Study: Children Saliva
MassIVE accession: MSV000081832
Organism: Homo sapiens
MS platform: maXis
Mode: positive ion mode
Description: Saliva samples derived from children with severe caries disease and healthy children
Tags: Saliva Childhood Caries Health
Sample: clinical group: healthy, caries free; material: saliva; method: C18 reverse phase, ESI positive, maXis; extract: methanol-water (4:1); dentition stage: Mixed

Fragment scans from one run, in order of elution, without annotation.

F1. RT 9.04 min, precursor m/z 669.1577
667.443 6 / 429.089 13 / 415.039 8 / 375.084 9 / 373.101 25 / 372.101 31 / 371.098 74 / 361.022 9 / 358.057 5 / 357.066 15 / 356.066 25 / 355.068 100 / 341.321 5 / 341.016 7 / 300.065 21 / 299.060 43 / 297.082 31 / 285.011 26 / 283.049 9 / 281.051 39 / 268.989 7 / 267.002 28 / 240.090 6 / 225.043 16 / 223.063 24 / 207.036 7 / 192.002 5 / 170.119 5

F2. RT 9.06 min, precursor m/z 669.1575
667.610 13 / 533.545 10 / 504.381 7 / 431.282 9 / 429.080 12 / 374.055 8 / 373.107 8 / 372.104 24 / 371.101 47 / 359.031 11 / 357.072 10 / 356.071 43 / 355.071 100 / 341.021 12 / 324.993 14 / 302.058 8 / 301.049 9 / 299.061 24 / 298.082 25 / 297.080 11 / 281.048 28 / 276.194 8 / 267.000 20 / 250.979 9 / 225.046 21 / 223.063 20 / 207.030 9 / 124.086 14

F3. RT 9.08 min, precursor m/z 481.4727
481.468 100 / 479.381 10 / 478.400 9 / 461.433 12 / 441.366 9 / 423.292 11 / 391.180 10 / 381.408 8 / 317.316 11 / 313.083 15 / 311.303 20 / 310.965 12 / 310.310 47 / 284.287 11 / 282.292 18 / 281.296 17 / 275.197 8 / 249.176 11 / 226.228 16 / 225.225 13 / 215.216 10 / 203.181 12 / 198.180 11 / 197.214 9 / 155.107 17 / 143.143 10 / 127.150 17 / 82.986 16

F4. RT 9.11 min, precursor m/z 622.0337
622.027 100 / 620.502 8 / 620.437 7 / 618.588 10 / 565.326 7 / 540.010 23 / 538.293 9 / 502.022 9 / 489.388 10 / 477.335 8 / 473.426 9 / 455.986 8 / 451.388 13 / 435.977 12 / 424.380 9 / 401.321 7 / 393.964 12 / 333.954 12 / 329.963 12 / 312.171 9 / 289.943 8 / 269.926 9 / 261.147 7 / 248.911 10 / 246.922 10 / 185.946 10 / 179.141 15 / 123.114 9

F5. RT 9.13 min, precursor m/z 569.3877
569.384 100 / 567.573 10 / 567.499 10 / 567.442 16 / 567.382 12 / 566.580 5 / 566.464 5 / 552.530 4 / 548.555 2 / 546.339 4 / 535.505 4 / 525.431 4 / 487.446 5 / 403.182 5 / 401.197 9 / 386.259 4 / 311.311 16 / 310.329 2 / 289.187 6 / 282.281 3 / 281.274 4 / 255.159 6 / 197.117 5 / 133.106 8

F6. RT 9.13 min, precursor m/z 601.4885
601.487 100 / 599.536 15 / 599.415 18 / 535.356 15 / 532.411 21 / 531.489 13 / 531.407 39 / 530.501 15 / 528.478 20 / 525.356 17 / 361.188 14 / 318.972 12 / 281.254 18 / 281.109 15 / 249.075 13 / 232.167 14 / 228.998 12 / 213.077 15 / 213.000 13 / 210.988 35 / 197.015 27 / 194.996 16 / 179.005 13 / 149.134 12 / 125.009 14 / 123.010 14 / 109.099 14 / 97.076 12

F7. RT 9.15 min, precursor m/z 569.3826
569.384 100 / 567.582 12 / 567.494 7 / 567.400 58 / 567.353 19 / 566.573 21 / 565.571 7 / 549.009 7 / 498.414 7 / 456.358 7 / 332.020 7 / 331.133 11 / 328.335 7 / 327.195 17 / 318.282 9 / 314.181 8 / 310.315 8 / 300.313 7 / 285.280 7 / 283.280 6 / 283.256 11 / 282.295 7 / 266.219 8 / 241.212 7 / 168.198 7 / 166.882 10 / 166.159 9 / 104.999 7

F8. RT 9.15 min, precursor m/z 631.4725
629.607 19 / 629.533 4 / 628.474 4 / 611.404 4 / 592.396 4 / 569.390 4 / 558.545 4 / 556.505 6 / 531.522 6 / 531.403 8 / 492.470 6 / 491.464 6 / 372.102 7 / 356.066 6 / 334.324 7 / 331.227 3 / 313.207 5 / 166.129 9 / 165.111 8 / 159.084 7 / 139.078 8 / 103.051 5 / 101.072 100 / 99.118 3

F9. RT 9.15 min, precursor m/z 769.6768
769.676 100 / 767.812 6 / 767.692 6 / 767.629 6 / 583.880 7 / 501.352 5 / 435.287 7 / 283.081 8 / 281.106 5 / 249.083 7 / 232.997 5 / 228.999 13 / 214.994 8 / 213.011 11 / 212.968 5 / 211.990 5 / 210.992 8 / 205.026 6 / 197.971 5 / 194.994 11 / 182.990 5 / 181.989 10 / 180.998 6 / 179.998 5 / 179.002 20 / 166.984 7 / 165.087 6 / 164.986 7

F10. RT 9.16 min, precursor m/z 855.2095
855.206 100 / 817.225 8 / 661.949 7 / 508.122 7 / 504.108 9 / 448.125 6 / 447.115 11 / 446.113 12 / 431.082 8 / 429.084 6 / 374.103 17 / 373.099 17 / 372.106 31 / 371.106 20 / 361.033 6 / 360.040 9 / 357.032 7 / 356.073 19 / 355.073 17 / 344.991 6 / 301.056 13 / 300.063 15 / 299.062 6 / 297.078 6 / 282.049 7 / 281.055 10 / 231.150 6 / 224.071 7

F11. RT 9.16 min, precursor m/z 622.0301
622.027 100 / 619.519 4 / 619.393 4 / 606.183 4 / 587.521 4 / 584.835 5 / 554.396 6 / 553.393 11 / 539.999 4 / 531.421 6 / 496.334 7 / 455.196 4 / 455.117 4 / 331.212 4 / 329.955 10 / 327.197 4 / 312.923 8 / 312.329 4 / 290.988 5 / 287.947 5 / 286.859 3 / 248.911 5 / 229.921 10 / 227.925 4 / 194.087 4 / 158.156 5 / 124.087 6 / 101.072 4

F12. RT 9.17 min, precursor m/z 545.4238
545.430 100 / 543.444 19 / 541.456 14 / 504.409 21 / 485.457 20 / 481.430 15 / 377.189 13 / 363.222 23 / 359.225 39 / 346.212 13 / 345.206 10 / 339.147 17 / 313.231 11 / 287.205 17 / 285.233 15 / 255.205 23 / 245.224 10 / 242.205 17 / 241.220 20 / 237.166 14 / 237.096 10 / 201.162 11 / 183.208 12 / 177.030 14 / 127.066 19 / 105.023 12 / 105.001 85 / 97.097 13

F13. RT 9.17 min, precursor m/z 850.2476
850.256 28 / 815.217 16 / 808.005 39 / 519.143 15 / 503.112 16 / 447.125 28 / 446.127 26 / 445.124 32 / 429.093 15 / 373.191 16 / 372.109 41 / 371.101 59 / 359.031 21 / 357.071 15 / 356.072 46 / 355.070 100 / 341.024 18 / 301.060 20 / 299.062 20 / 298.083 20 / 297.079 16 / 286.993 13 / 285.010 37 / 281.050 23 / 266.999 35 / 225.045 22 / 223.065 36 / 208.037 16

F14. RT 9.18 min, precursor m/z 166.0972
166.097 100 / 147.091 15 / 126.061 13 / 125.085 29 / 124.085 11 / 121.049 11

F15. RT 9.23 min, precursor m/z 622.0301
622.033 100 / 619.460 5 / 587.530 6 / 575.405 7 / 558.028 10 / 545.505 5 / 540.023 13 / 537.999 9 / 478.991 8 / 477.983 8 / 440.427 14 / 413.983 7 / 404.309 7 / 393.998 7 / 373.960 12 / 356.311 11 / 353.935 7 / 335.217 7 / 329.965 7 / 287.944 8 / 281.177 8 / 249.903 7 / 248.930 12 / 227.926 6 / 224.067 7 / 220.049 8 / 151.147 6 / 147.120 9

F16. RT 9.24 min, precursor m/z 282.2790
282.282 100 / 280.202 23 / 263.270 16 / 258.897 22 / 247.242 20 / 244.939 24 / 240.267 32 / 238.110 19 / 222.226 12 / 221.152 23 / 214.119 20 / 138.105 27 / 125.022 18 / 97.099 34 / 81.072 29

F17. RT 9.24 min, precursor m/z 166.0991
166.097 100 / 124.086 27 / 111.122 15

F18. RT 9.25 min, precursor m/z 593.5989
593.605 100 / 591.488 5 / 590.440 4 / 559.555 4 / 556.411 5 / 547.430 4 / 543.501 5 / 533.392 4 / 519.420 5 / 493.415 8 / 487.347 6 / 416.036 5 / 408.213 6 / 359.080 7 / 328.346 10 / 327.336 27 / 311.316 28 / 310.313 88 / 309.330 18 / 309.278 7 / 281.052 6 / 159.081 5 / 109.101 2

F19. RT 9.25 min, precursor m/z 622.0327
622.034 100 / 619.603 5 / 619.487 4 / 619.337 4 / 619.291 4 / 603.027 4 / 554.379 5 / 544.104 6 / 540.005 6 / 494.474 4 / 477.981 4 / 459.507 5 / 412.983 7 / 381.113 4 / 341.310 7 / 336.949 4 / 333.951 6 / 331.963 14 / 315.146 7 / 311.943 7 / 307.961 5 / 289.940 5 / 288.934 4 / 274.919 6 / 268.926 6 / 261.956 5 / 237.146 5 / 223.206 4

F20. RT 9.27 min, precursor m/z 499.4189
499.419 100 / 497.464 19 / 497.395 30 / 497.371 19 / 496.426 19 / 483.487 19 / 481.545 20 / 480.452 4 / 476.396 19 / 476.152 20 / 463.490 11 / 458.391 20 / 455.341 25 / 450.464 20 / 443.464 33 / 391.307 11 / 330.058 29 / 316.266 28 / 314.217 21 / 291.197 26 / 259.135 21 / 243.145 18 / 194.185 22 / 183.173 23 / 139.149 35 / 97.100 33 / 95.090 18

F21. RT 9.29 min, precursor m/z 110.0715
110.114 5 / 110.067 44 / 109.079 100

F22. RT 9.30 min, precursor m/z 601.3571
601.355 100 / 584.453 1 / 582.585 1 / 541.478 1 / 533.409 1 / 528.448 1 / 487.313 1 / 481.431 1 / 462.423 2 / 460.270 1 / 459.261 1 / 433.161 1 / 361.135 1 / 349.320 1 / 337.340 1 / 330.183 1 / 312.168 1 / 283.082 1 / 267.083 3 / 236.019 1 / 229.001 1 / 222.005 2 / 198.989 1 / 196.971 1 / 182.004 2 / 178.999 3 / 175.127 2 / 101.068 1

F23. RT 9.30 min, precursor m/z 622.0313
622.025 100 / 619.484 8 / 619.437 8 / 607.388 10 / 606.690 4 / 605.536 4 / 600.505 6 / 580.413 5 / 540.006 23 / 536.370 4 / 495.268 8 / 479.489 9 / 478.027 4 / 461.330 7 / 453.311 5 / 327.250 4 / 319.270 4 / 309.952 5 / 309.298 6 / 292.961 6 / 284.312 9 / 270.997 4 / 267.939 6 / 239.236 7 / 225.938 5 / 195.140 7 / 158.117 4 / 125.075 4

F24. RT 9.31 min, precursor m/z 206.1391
189.099 70 / 170.111 47 / 166.098 100 / 163.909 20 / 163.091 52 / 135.092 53 / 123.054 56

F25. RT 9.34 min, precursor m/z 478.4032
476.411 5 / 475.325 5 / 460.401 7 / 459.444 7 / 421.017 2 / 420.366 13 / 419.406 5 / 419.364 61 / 349.340 5 / 326.048 6 / 323.256 5 / 313.094 4 / 299.306 8 / 295.195 7 / 292.201 5 / 263.236 6 / 252.171 7 / 251.174 42 / 172.173 7 / 171.017 8 / 169.201 4 / 169.176 7 / 167.178 4 / 151.153 6 / 125.129 9 / 123.115 6 / 119.086 4 / 82.990 100

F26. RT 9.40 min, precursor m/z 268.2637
268.266 100 / 225.113 11

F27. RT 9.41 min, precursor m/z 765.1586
765.161 100 / 763.201 20 / 762.203 24 / 761.560 11 / 601.488 9 / 582.390 9 / 373.107 15 / 372.100 7 / 371.101 10 / 360.026 8 / 356.071 12 / 355.069 10 / 343.023 8 / 300.070 19 / 299.063 12 / 282.048 8 / 281.049 12 / 268.994 7 / 267.999 10 / 267.021 13 / 229.004 10 / 225.043 9 / 224.068 9 / 223.077 11 / 213.011 9 / 209.015 7 / 197.012 10 / 194.995 12

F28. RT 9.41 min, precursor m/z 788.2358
786.028 42 / 785.636 35 / 785.254 78 / 765.014 51 / 717.209 86 / 711.682 81 / 680.472 37 / 652.558 12 / 629.428 45 / 619.788 16 / 597.153 47 / 563.427 69 / 533.376 37 / 502.396 37 / 497.364 13 / 371.105 100 / 281.050 43 / 245.084 56 / 181.082 63 / 141.084 84 / 140.110 51 / 117.089 88

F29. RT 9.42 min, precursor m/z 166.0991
166.099 100 / 125.080 26 / 125.062 19 / 124.089 77 / 121.048 8 / 111.040 23

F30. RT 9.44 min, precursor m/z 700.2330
646.380 24 / 645.372 96 / 519.136 26 / 446.141 20 / 445.113 30 / 429.074 17 / 399.256 16 / 387.138 20 / 373.094 36 / 372.101 49 / 371.104 100 / 357.065 50 / 355.071 87 / 342.014 17 / 326.961 17 / 299.060 59 / 297.081 34 / 286.017 18 / 285.009 32 / 283.032 16 / 281.048 54 / 268.997 21 / 266.982 19 / 265.015 20 / 225.049 22 / 224.061 18 / 209.037 18 / 179.125 18

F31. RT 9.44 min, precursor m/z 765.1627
765.168 100 / 763.220 12 / 762.195 19 / 664.444 9 / 605.345 8 / 511.345 7 / 501.286 10 / 431.111 13 / 419.050 8 / 374.100 9 / 373.103 14 / 372.100 7 / 371.095 7 / 362.193 11 / 361.025 8 / 357.068 16 / 326.069 8 / 324.976 8 / 301.060 8 / 297.076 12 / 282.051 14 / 239.092 11 / 231.011 9 / 229.004 7 / 227.085 7 / 226.060 7 / 225.058 21 / 223.058 16

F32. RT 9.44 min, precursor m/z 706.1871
706.183 100 / 669.461 16 / 661.436 15 / 659.114 11 / 647.375 21 / 646.385 15 / 626.459 8 / 527.356 9 / 525.846 13 / 471.312 10 / 459.307 15 / 451.143 10 / 449.111 10 / 445.115 8 / 376.095 18 / 375.094 8 / 374.095 12 / 372.106 16 / 361.029 15 / 357.063 10 / 287.005 12 / 225.066 10 / 208.038 12 / 175.134 12 / 140.155 7 / 138.106 15 / 137.131 13 / 111.118 10

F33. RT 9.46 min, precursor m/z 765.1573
765.158 100 / 763.207 12 / 750.513 9 / 746.661 7 / 729.617 7 / 691.556 8 / 635.593 7 / 613.455 12 / 604.543 8 / 601.484 14 / 567.457 9 / 529.381 8 / 449.309 7 / 449.092 8 / 435.311 13 / 372.098 10 / 371.101 7 / 355.075 8 / 341.019 8 / 283.030 10 / 269.969 8 / 251.965 9 / 233.173 8 / 226.042 9 / 225.065 10 / 224.058 10 / 207.042 8 / 191.181 10

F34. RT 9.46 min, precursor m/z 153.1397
153.139 100 / 112.073 17

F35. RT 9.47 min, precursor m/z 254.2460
237.165 35 / 214.096 34 / 212.238 100 / 195.205 39 / 149.129 41 / 125.131 25 / 111.122 46

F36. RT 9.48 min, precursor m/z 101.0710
101.091 5 / 101.070 100

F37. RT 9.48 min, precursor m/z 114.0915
114.091 100 / 113.106 10 / 113.058 9

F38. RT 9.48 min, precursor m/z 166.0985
166.097 100 / 148.102 12 / 125.046 17 / 124.088 26 / 109.077 13

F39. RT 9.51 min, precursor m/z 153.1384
153.137 100 / 124.115 25 / 110.073 14

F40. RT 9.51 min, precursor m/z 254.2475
254.245 100 / 226.115 24 / 213.238 32 / 211.106 29 / 157.087 34

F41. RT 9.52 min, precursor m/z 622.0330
622.033 100 / 619.607 7 / 619.446 13 / 555.384 8 / 546.529 8 / 541.001 13 / 540.027 7 / 523.331 7 / 477.985 7 / 469.511 6 / 435.973 11 / 415.958 7 / 413.980 11 / 394.975 7 / 329.935 12 / 296.146 8 / 290.001 8 / 288.948 7 / 268.983 7 / 254.924 8 / 251.183 9 / 250.936 7 / 247.932 8 / 238.976 10 / 229.009 10 / 223.984 7 / 177.065 6 / 115.075 7

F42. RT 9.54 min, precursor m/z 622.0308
622.029 100 / 619.614 13 / 619.495 12 / 619.401 10 / 563.600 12 / 558.018 15 / 549.439 13 / 414.956 16 / 413.984 10 / 365.988 12 / 332.920 18 / 331.961 18 / 324.277 11 / 311.950 16 / 309.948 16 / 290.924 10 / 288.938 18 / 287.952 11 / 282.160 15 / 265.940 13 / 259.247 15 / 257.156 14 / 246.934 22 / 228.907 12 / 227.895 16 / 212.913 16 / 193.192 14 / 151.149 16

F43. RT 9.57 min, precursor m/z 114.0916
114.092 100 / 113.072 12

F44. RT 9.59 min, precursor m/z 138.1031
138.100 100 / 112.078 13 / 95.057 16

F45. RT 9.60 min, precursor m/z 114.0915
114.090 100 / 86.063 8

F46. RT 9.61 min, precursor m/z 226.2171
226.217 100 / 224.123 21 / 184.984 17 / 163.155 21

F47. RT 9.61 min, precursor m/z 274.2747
274.271 100 / 214.132 18

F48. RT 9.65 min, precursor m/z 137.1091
137.106 100 / 94.896 50

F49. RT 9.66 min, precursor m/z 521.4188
521.416 100 / 455.346 1 / 447.299 3 / 393.364 3 / 357.235 4 / 324.988 3 / 318.211 3 / 282.046 3 / 281.295 2

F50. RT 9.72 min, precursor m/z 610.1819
610.182 100 / 608.519 7 / 593.168 7 / 580.125 7 / 578.149 7 / 577.126 11 / 565.459 8 / 533.545 8 / 420.005 9 / 402.983 7 / 401.990 13 / 358.114 9 / 358.066 8 / 358.041 7 / 356.071 21 / 355.069 69 / 300.061 9 / 299.057 14 / 287.008 8 / 284.983 8 / 282.047 15 / 281.050 13 / 273.187 7 / 266.997 40 / 265.023 12 / 240.092 8 / 222.092 7 / 221.085 10

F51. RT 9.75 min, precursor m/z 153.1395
153.136 100 / 153.074 9 / 152.119 17 / 152.066 22
